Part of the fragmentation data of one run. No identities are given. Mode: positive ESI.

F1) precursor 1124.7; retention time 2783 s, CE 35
- 863.5|3
- 898.6|2
- 994.6|8
- 995.7|6
- 1037.6|3
- 1038.6|3
- 1065.6|100
- 1066.6|90
- 1095.7|4
- 1096.7|5
- 1105.7|23
- 1106.7|24

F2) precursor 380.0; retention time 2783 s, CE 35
- 312.0|100

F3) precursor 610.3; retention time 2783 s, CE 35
- 195.1|15
- 236.2|8
- 365.3|11
- 366.3|6
- 368.2|9
- 397.2|93
- 398.3|28
- 436.1|12
- 437.2|3
- 448.2|100
- 449.2|25
- 577.3|21
- 578.3|10
- 592.3|4

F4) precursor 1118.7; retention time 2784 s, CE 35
- 431.6|26
- 530.1|16
- 652.5|20
- 762.7|16
- 840.0|17
- 862.9|22
- 877.4|20
- 879.5|17
- 906.5|24
- 912.6|15
- 947.5|16
- 1008.6|66
- 1091.6|100
- 1100.4|14

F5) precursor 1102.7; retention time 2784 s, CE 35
- 339.2|10
- 485.3|31
- 486.3|25
- 607.3|11
- 647.3|35
- 648.4|29
- 665.3|100
- 666.4|76
- 891.7|9
- 892.5|15
- 1043.7|14
- 1044.5|17
- 1083.5|13
- 1084.6|45

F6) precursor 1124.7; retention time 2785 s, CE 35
- 863.6|2
- 864.6|2
- 994.5|5
- 995.6|8
- 1037.9|2
- 1038.7|4
- 1065.7|59
- 1066.7|100
- 1096.7|4
- 1105.7|14
- 1106.7|28

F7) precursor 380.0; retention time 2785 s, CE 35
- 311.4|11
- 312.0|100

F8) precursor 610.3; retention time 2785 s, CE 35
- 174.2|4
- 195.1|15
- 236.2|7
- 365.3|10
- 366.3|5
- 368.1|12
- 397.3|96
- 398.3|29
- 436.1|14
- 448.2|100
- 449.2|27
- 577.3|22
- 578.3|9
- 592.3|3

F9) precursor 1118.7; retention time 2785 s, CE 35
- 496.6|18
- 592.5|12
- 745.1|18
- 779.1|21
- 932.8|21
- 962.4|25
- 980.9|13
- 992.7|13
- 1008.8|100
- 1075.7|44
- 1089.8|16
- 1090.9|30
- 1091.6|15
- 1101.8|22

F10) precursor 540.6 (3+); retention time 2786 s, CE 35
- 153.0|34
- 219.7|32
- 223.3|33
- 261.4|34
- 363.2|27
- 428.1|24
- 431.5|100
- 472.0|36
- 485.3|32
- 493.6|26
- 496.9|25
- 523.2|34
- 735.9|32
- 744.9|100

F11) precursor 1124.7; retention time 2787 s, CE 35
- 863.5|2
- 994.6|8
- 995.6|6
- 1037.7|4
- 1038.7|4
- 1065.7|100
- 1066.6|90
- 1095.6|4
- 1096.7|3
- 1105.7|21
- 1106.7|24

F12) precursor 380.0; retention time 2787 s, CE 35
- 311.9|100

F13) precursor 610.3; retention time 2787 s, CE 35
- 195.2|15
- 236.2|8
- 365.3|11
- 366.3|5
- 368.2|11
- 369.2|3
- 397.3|97
- 398.3|27
- 436.2|13
- 448.2|100
- 449.3|26
- 577.3|23
- 578.4|9
- 592.3|3

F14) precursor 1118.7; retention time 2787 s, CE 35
- 500.6|28
- 584.6|25
- 736.7|46
- 761.5|44
- 910.8|29
- 962.8|41
- 972.0|31
- 1008.0|51
- 1008.8|66
- 1060.7|55
- 1075.7|43
- 1089.7|52
- 1091.1|59
- 1091.7|100

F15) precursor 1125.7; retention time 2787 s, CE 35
- 995.6|8
- 996.7|3
- 1038.7|3
- 1066.6|100
- 1067.6|61
- 1096.6|3
- 1097.7|2
- 1106.7|22
- 1107.7|17

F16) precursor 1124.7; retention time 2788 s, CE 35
- 863.6|2
- 864.5|3
- 994.6|6
- 995.6|7
- 1037.6|3
- 1038.7|3
- 1065.7|66
- 1066.6|100
- 1095.6|2
- 1096.6|3
- 1105.6|14
- 1106.7|23

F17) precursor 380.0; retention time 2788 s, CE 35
- 311.9|100

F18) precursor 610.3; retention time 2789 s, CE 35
- 174.1|3
- 195.1|13
- 236.2|8
- 365.3|13
- 366.3|4
- 368.2|11
- 397.2|100
- 398.3|23
- 436.2|13
- 448.2|95
- 449.2|23
- 577.3|20
- 578.3|9
- 592.3|4

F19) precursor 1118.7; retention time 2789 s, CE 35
- 638.6|43
- 718.8|40
- 736.7|24
- 763.6|24
- 778.5|38
- 781.7|21
- 877.5|20
- 878.7|23
- 880.7|23
- 895.3|26
- 1007.2|23
- 1008.5|40
- 1090.8|34
- 1091.7|100

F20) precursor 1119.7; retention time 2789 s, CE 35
- 722.8|20
- 736.4|18
- 828.8|21
- 853.2|21
- 877.2|48
- 910.6|28
- 948.9|29
- 1008.1|25
- 1009.0|17
- 1009.9|29
- 1075.8|36
- 1091.6|100
- 1092.7|36
- 1102.8|16

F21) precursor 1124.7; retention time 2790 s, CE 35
- 863.5|3
- 994.6|8
- 995.6|7
- 1037.6|3
- 1038.7|4
- 1065.6|100
- 1066.6|93
- 1095.6|4
- 1096.7|4
- 1105.6|24
- 1106.6|26

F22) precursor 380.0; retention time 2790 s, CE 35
- 311.9|100

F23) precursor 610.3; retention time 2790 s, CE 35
- 195.1|15
- 236.1|7
- 348.2|3
- 365.3|11
- 366.2|5
- 368.2|11
- 397.3|100
- 398.3|26
- 436.2|13
- 448.2|97
- 449.2|23
- 577.3|26
- 578.4|9
- 592.3|4

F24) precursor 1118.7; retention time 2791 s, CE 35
- 431.4|33
- 583.7|18
- 661.7|18
- 666.3|21
- 781.7|30
- 890.6|35
- 948.6|19
- 971.4|18
- 1008.7|71
- 1021.8|30
- 1075.9|29
- 1090.2|20
- 1090.8|40
- 1091.8|100

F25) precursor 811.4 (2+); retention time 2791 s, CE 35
- 665.8|8
- 666.6|13
- 680.2|71
- 681.0|12
- 722.7|20
- 736.3|68
- 737.0|100
- 788.2|23
- 793.3|13
- 794.0|7
- 1065.6|11
- 1164.6|23
- 1165.6|17
- 1221.5|8

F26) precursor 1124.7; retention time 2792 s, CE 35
- 898.5|2
- 994.6|7
- 995.6|6
- 1037.6|3
- 1038.7|3
- 1065.7|100
- 1066.6|92
- 1095.6|4
- 1096.7|4
- 1105.7|23
- 1106.7|23

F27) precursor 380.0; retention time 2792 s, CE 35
- 311.9|100

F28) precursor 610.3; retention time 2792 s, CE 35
- 195.2|14
- 236.1|7
- 365.2|11
- 366.3|5
- 368.2|10
- 397.2|99
- 398.3|26
- 436.2|13
- 437.2|4
- 448.2|100
- 449.2|24
- 577.3|21
- 578.3|8
- 592.3|4

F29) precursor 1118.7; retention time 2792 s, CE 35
- 570.6|10
- 652.3|11
- 683.4|13
- 690.7|30
- 779.6|27
- 972.5|18
- 991.6|16
- 1000.7|15
- 1008.8|24
- 1022.8|19
- 1032.8|14
- 1075.9|27
- 1091.6|100
- 1100.8|21

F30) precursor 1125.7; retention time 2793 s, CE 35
- 865.5|2
- 995.6|6
- 996.7|7
- 1038.6|3
- 1039.6|4
- 1063.6|2
- 1066.6|92
- 1067.6|100
- 1096.7|4
- 1097.7|3
- 1106.6|18
- 1107.7|27

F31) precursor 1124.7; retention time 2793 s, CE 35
- 863.3|2
- 898.6|2
- 994.6|6
- 995.7|5
- 1037.7|4
- 1038.7|3
- 1065.6|100
- 1066.6|91
- 1095.6|3
- 1096.8|3
- 1105.7|22
- 1106.7|24

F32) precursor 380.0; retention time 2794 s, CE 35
- 312.0|100

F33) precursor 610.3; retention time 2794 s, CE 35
- 195.1|15
- 236.2|7
- 365.2|12
- 366.3|4
- 368.2|11
- 397.3|100
- 398.3|27
- 436.2|14
- 437.2|3
- 448.3|100
- 449.3|26
- 577.3|25
- 578.3|9
- 592.3|3

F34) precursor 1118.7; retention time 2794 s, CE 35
- 782.5|22
- 851.8|16
- 877.7|26
- 895.3|41
- 962.6|38
- 992.5|26
- 1008.8|46
- 1021.1|17
- 1074.8|17
- 1075.7|25
- 1090.1|22
- 1091.9|100
- 1100.5|15
- 1101.3|17

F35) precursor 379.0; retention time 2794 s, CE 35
- 310.1|39
- 311.0|100

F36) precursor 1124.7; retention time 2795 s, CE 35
- 994.6|5
- 995.6|8
- 1037.7|2
- 1038.7|4
- 1065.7|57
- 1066.7|100
- 1095.7|3
- 1096.7|4
- 1105.7|14
- 1106.7|22

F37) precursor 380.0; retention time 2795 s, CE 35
- 311.9|100

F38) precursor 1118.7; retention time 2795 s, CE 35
- 503.6|15
- 621.3|18
- 669.5|17
- 734.7|14
- 888.7|14
- 895.8|19
- 910.8|18
- 962.5|21
- 1008.6|40
- 1075.7|14
- 1090.4|43
- 1091.5|100
- 1092.2|28
- 1101.7|23

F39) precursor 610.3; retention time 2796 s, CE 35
- 195.1|14
- 236.2|8
- 365.3|13
- 366.2|5
- 368.2|11
- 397.3|97
- 398.4|25
- 436.1|14
- 437.2|3
- 448.2|100
- 449.3|23
- 577.3|23
- 578.4|8
- 592.3|4

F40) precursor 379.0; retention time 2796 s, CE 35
- 310.0|32
- 311.0|100

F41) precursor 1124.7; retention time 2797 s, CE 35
- 863.6|3
- 864.6|2
- 898.5|2
- 994.6|7
- 995.7|7
- 1037.6|4
- 1038.7|4
- 1065.6|96
- 1066.6|100
- 1095.6|3
- 1096.8|3
- 1105.7|23
- 1106.7|24

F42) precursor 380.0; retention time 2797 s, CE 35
- 311.9|100

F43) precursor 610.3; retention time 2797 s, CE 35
- 195.1|16
- 236.2|7
- 365.3|11
- 366.2|5
- 368.2|14
- 369.3|3
- 397.3|98
- 398.3|31
- 436.2|14
- 448.2|100
- 449.4|29
- 577.3|21
- 578.3|12
- 592.2|4

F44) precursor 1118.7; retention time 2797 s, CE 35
- 422.5|26
- 488.5|49
- 675.6|18
- 741.7|23
- 768.2|52
- 781.1|27
- 852.5|31
- 962.5|70
- 985.8|18
- 989.6|24
- 1008.5|100
- 1074.5|58
- 1089.9|45
- 1091.6|31

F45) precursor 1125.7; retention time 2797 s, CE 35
- 995.0|3
- 995.7|7
- 996.6|4
- 1038.7|3
- 1039.7|3
- 1065.9|10
- 1066.6|100
- 1067.6|73
- 1096.6|4
- 1097.7|3
- 1106.7|26
- 1107.7|18

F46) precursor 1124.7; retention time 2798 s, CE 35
- 863.5|2
- 864.5|2
- 994.6|8
- 995.6|6
- 1037.6|4
- 1038.6|4
- 1065.7|100
- 1066.6|91
- 1095.7|4
- 1096.8|3
- 1105.7|22
- 1106.7|23

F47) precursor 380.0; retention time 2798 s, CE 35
- 311.9|100

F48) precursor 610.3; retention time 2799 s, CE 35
- 195.2|17
- 236.2|9
- 365.2|12
- 366.3|5
- 368.2|12
- 397.3|100
- 398.3|27
- 436.2|14
- 437.3|3
- 448.2|100
- 449.2|28
- 577.3|22
- 578.3|10
- 592.3|4

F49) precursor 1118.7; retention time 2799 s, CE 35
- 737.9|44
- 794.4|28
- 826.4|30
- 830.1|27
- 857.1|30
- 865.4|42
- 880.4|29
- 962.5|83
- 1008.4|30
- 1012.5|33
- 1021.4|40
- 1089.9|98
- 1091.6|100
- 1100.7|27

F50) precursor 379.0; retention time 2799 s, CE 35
- 310.0|31
- 311.0|100

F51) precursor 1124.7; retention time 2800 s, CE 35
- 994.7|5
- 995.6|6
- 1038.6|4
- 1065.7|38
- 1066.6|100
- 1067.6|2
- 1096.7|3
- 1105.7|9
- 1106.6|22

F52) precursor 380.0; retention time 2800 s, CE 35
- 312.0|100

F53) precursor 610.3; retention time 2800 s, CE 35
- 195.1|16
- 236.2|7
- 365.3|11
- 366.3|4
- 368.2|10
- 397.3|100
- 398.4|20
- 436.1|15
- 437.2|3
- 448.2|100
- 449.2|23
- 577.2|24
- 578.3|9
- 592.2|3

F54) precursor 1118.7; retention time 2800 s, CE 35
- 622.5|9
- 779.5|11
- 834.1|6
- 840.3|19
- 852.5|9
- 877.6|12
- 920.3|10
- 932.4|12
- 942.9|7
- 956.3|15
- 994.0|21
- 1008.1|44
- 1073.7|8
- 1091.6|100

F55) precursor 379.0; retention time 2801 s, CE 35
- 310.1|37
- 311.0|100

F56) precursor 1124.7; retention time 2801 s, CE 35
- 863.4|2
- 864.6|2
- 994.6|8
- 995.7|7
- 1037.7|3
- 1038.7|3
- 1065.7|91
- 1066.6|100
- 1095.7|4
- 1096.8|4
- 1105.7|22
- 1106.7|24

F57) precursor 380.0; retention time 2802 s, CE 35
- 311.9|100

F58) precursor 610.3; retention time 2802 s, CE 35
- 195.1|14
- 236.2|7
- 365.2|12
- 366.2|4
- 368.2|11
- 397.3|100
- 398.3|25
- 436.1|15
- 437.2|4
- 448.2|100
- 449.2|26
- 577.3|21
- 578.3|10
- 592.3|4

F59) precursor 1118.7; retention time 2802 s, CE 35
- 445.4|27
- 636.5|15
- 654.6|19
- 821.6|17
- 877.6|14
- 893.4|17
- 948.9|15
- 990.4|14
- 1008.7|100
- 1022.3|44
- 1061.4|16
- 1091.4|43
- 1099.3|32
- 1100.7|24

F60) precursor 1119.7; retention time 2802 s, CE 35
- 834.5|11
- 866.7|17
- 948.3|17
- 962.6|13
- 963.3|14
- 1000.8|13
- 1008.6|24
- 1013.7|23
- 1059.7|16
- 1075.6|22
- 1089.6|14
- 1091.2|41
- 1092.2|100
- 1101.8|23

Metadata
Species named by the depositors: Brassica oleracea var. capitata
Acquired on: LTQ-FT (Thermo Fisher Scientific)
This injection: cultivar: YR Seisyun; treatment: 0t compost; organism: Brassica oleracea var. capitata; tissue: leaf
Dataset: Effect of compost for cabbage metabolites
